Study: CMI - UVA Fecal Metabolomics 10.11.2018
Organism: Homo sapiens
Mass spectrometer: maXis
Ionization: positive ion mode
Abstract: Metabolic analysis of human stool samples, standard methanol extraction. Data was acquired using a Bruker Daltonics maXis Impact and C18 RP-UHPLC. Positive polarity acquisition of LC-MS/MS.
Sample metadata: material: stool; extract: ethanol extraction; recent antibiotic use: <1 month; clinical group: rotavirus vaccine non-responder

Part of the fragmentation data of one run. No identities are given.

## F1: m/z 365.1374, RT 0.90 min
- 86.0967/64
- 103.0407/49
- 110.0925/50
- 116.0702/68
- 118.0614/50
- 124.0802/49
- 132.9760/53
- 142.0837/50
- 146.0626/83
- 148.9891/67
- 152.0445/140
- 155.0007/81
- 166.1234/47
- 168.0725/71
- 170.0650/141
- 184.0892/47
- 201.1217/44
- 202.1174/57
- 205.0000/53
- 205.0998/62
- 209.0565/81
- 209.7654/67
- 217.1187/47
- 219.1337/55
- 249.0786/50
- 257.1377/47
- 280.0943/45
- 303.0154/54
- 311.1605/160
- 321.1003/55
- 327.1718/64
- 330.1304/47
- 332.1047/48
- 334.6934/50
- 363.1819/47
- 365.1356/1000

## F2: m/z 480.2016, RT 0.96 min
- 120.0809/955
- 149.0598/64
- 166.0877/1000
- 167.0920/114

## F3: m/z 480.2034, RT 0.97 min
- 120.0810/976
- 121.0826/92
- 149.0581/87
- 166.0878/1000
- 167.0886/121

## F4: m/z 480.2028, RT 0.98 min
- 103.0544/65
- 120.0811/925
- 121.0845/53
- 149.0607/124
- 166.0877/1000
- 167.0900/96

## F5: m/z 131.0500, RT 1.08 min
- 84.9590/304
- 86.0960/444
- 93.0173/48
- 97.9780/42
- 102.9692/42
- 103.0540/1000
- 105.0419/40
- 131.0499/216

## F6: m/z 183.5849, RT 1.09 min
- 79.9957/120
- 81.0415/118
- 84.9608/316
- 90.9308/83
- 94.0419/762
- 95.0478/316
- 95.0883/90
- 97.9688/328
- 100.9354/93
- 110.0612/110
- 113.9629/850
- 114.9670/190
- 115.9736/160
- 116.9743/98
- 125.0058/208
- 125.9877/123
- 128.9419/80
- 131.9743/150
- 138.0323/256
- 139.9921/103
- 140.0470/110
- 141.9573/466
- 142.1216/100
- 142.9596/155
- 144.0023/88
- 146.0328/145
- 152.0452/707
- 156.1348/83
- 159.0504/90
- 159.9732/241
- 160.9870/115
- 161.0237/93
- 161.0571/1000
- 161.9404/110
- 162.0591/105
- 170.0641/311

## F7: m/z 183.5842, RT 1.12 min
- 81.0338/180
- 84.9618/267
- 93.0443/84
- 93.0691/100
- 94.0422/445
- 97.0646/80
- 97.9677/384
- 100.9311/78
- 102.9743/73
- 112.9587/135
- 113.9635/431
- 115.9703/151
- 116.0316/86
- 125.0028/296
- 125.0580/78
- 125.9815/100
- 126.0105/163
- 131.9745/278
- 138.0313/263
- 139.9843/82
- 140.0709/96
- 141.9603/263
- 145.8569/80
- 146.0562/80
- 152.0464/545
- 157.0272/82
- 159.8172/69
- 159.9721/422
- 161.0546/1000
- 162.0618/141
- 162.1804/73
- 167.0535/133
- 167.1095/76
- 177.9789/82
- 179.0551/71
- 182.0588/92

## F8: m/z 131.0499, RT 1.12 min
- 84.9599/227
- 86.0968/281
- 103.0539/1000
- 110.0122/53
- 113.9615/57
- 120.0389/52
- 129.0250/49
- 131.0502/257

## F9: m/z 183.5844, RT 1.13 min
- 77.0404/59
- 81.0470/67
- 84.9588/220
- 85.0283/58
- 85.0639/56
- 94.0405/109
- 95.0464/58
- 97.0758/56
- 97.9695/210
- 99.9706/51
- 107.0512/56
- 113.9641/356
- 115.9667/51
- 119.0848/72
- 120.9713/67
- 123.0484/66
- 125.0060/152
- 129.0464/50
- 130.0953/53
- 130.9976/61
- 131.9738/300
- 139.0548/54
- 141.9565/391
- 142.0395/70
- 142.9616/53
- 143.9583/82
- 152.0458/388
- 153.0465/51
- 159.9716/394
- 160.9872/50
- 161.0554/1000
- 165.0432/50
- 166.0868/101
- 167.0483/50
- 182.0488/67
- 182.0664/50

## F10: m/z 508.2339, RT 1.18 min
- 105.0330/81
- 120.0812/847
- 122.0876/82
- 146.0836/41
- 149.0579/43
- 152.9873/44
- 163.0805/126
- 164.0831/107
- 166.0872/1000
- 167.0910/83
- 168.0908/43
- 254.0050/47
- 295.9805/42
- 337.1061/55
- 374.0796/46
- 397.1099/41
- 415.0077/44

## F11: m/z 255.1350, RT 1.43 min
- 85.0470/396
- 88.0219/258
- 95.0516/439
- 95.0886/422
- 97.9976/276
- 105.0335/681
- 106.9807/241
- 112.0742/595
- 116.0669/422
- 117.0495/414
- 124.0720/586
- 125.0076/603
- 125.0720/396
- 125.1178/233
- 129.0444/379
- 148.9911/310
- 154.0871/258
- 163.0757/1000
- 164.0708/241
- 166.0627/345
- 167.1185/689
- 168.9797/284
- 170.0609/258
- 172.0578/414
- 173.0916/302
- 177.9998/345
- 178.0836/293
- 185.0210/336
- 195.1115/543
- 211.0859/457
- 214.9234/258
- 215.0260/267
- 239.1579/293
- 247.0782/258
- 250.9353/293
- 255.1370/595

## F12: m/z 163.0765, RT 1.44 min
- 77.0389/79
- 84.9594/971
- 91.0527/81
- 100.9934/67
- 103.0384/65
- 105.0336/1000
- 118.0841/41
- 119.9720/103
- 124.9986/53
- 126.9714/115
- 135.9458/81
- 136.9889/67
- 145.0168/93
- 146.0179/81
- 163.0783/682
